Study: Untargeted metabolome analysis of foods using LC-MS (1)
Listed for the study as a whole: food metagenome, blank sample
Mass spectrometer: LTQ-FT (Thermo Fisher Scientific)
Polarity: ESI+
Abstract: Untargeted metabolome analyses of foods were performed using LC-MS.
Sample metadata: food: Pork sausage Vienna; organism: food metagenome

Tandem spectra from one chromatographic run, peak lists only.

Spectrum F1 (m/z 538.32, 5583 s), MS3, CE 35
235.311, 1768; 331.099, 1595; 359.104, 1681; 409.270, 2590; 411.553, 2471
413.252, 1871; 425.140, 6602; 435.171, 2173; 453.211, 10000; 494.265, 2040

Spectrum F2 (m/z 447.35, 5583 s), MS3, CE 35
292.324, 1282; 293.372, 10000

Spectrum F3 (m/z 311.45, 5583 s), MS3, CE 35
95.904, 674; 124.356, 1356; 183.108, 1482; 266.537, 837; 267.363, 641
293.399, 10000

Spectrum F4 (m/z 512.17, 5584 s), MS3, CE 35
166.151, 1411; 247.387, 712; 277.348, 802; 279.188, 655; 364.311, 1232
390.363, 2930; 399.235, 3528; 427.242, 10000; 484.393, 7739; 494.194, 1302

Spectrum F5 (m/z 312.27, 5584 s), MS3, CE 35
112.044, 489; 163.922, 532; 227.051, 10000

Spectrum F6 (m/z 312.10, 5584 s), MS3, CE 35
109.445, 618; 111.909, 1263; 169.088, 883; 226.966, 10000

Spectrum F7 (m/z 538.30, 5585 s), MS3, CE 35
331.173, 2308; 390.450, 1630; 407.388, 1810; 416.334, 3789; 425.213, 5791
453.289, 10000; 454.259, 1456; 494.383, 2124; 510.356, 2644; 520.187, 5771

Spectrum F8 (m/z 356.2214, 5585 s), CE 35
135.040, 3647; 148.932, 573; 215.135, 3433; 234.246, 10000; 255.181, 7251
257.151, 1630; 265.335, 477; 283.190, 3379

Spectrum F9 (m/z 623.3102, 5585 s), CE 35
227.042, 3286; 312.246, 10000; 331.204, 652; 416.330, 1151; 425.287, 865
435.253, 608; 453.275, 1100; 475.415, 564; 510.213, 1198; 538.268, 8350

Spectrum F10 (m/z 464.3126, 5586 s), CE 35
310.382, 2869; 446.362, 10000; 447.336, 5898

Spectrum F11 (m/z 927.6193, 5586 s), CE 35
464.274, 10000; 688.428, 439; 867.780, 400; 908.420, 1100

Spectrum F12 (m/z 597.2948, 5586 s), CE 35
201.092, 763; 227.041, 1942; 286.170, 2169; 312.192, 2617; 484.258, 594
512.210, 10000; 513.219, 3342
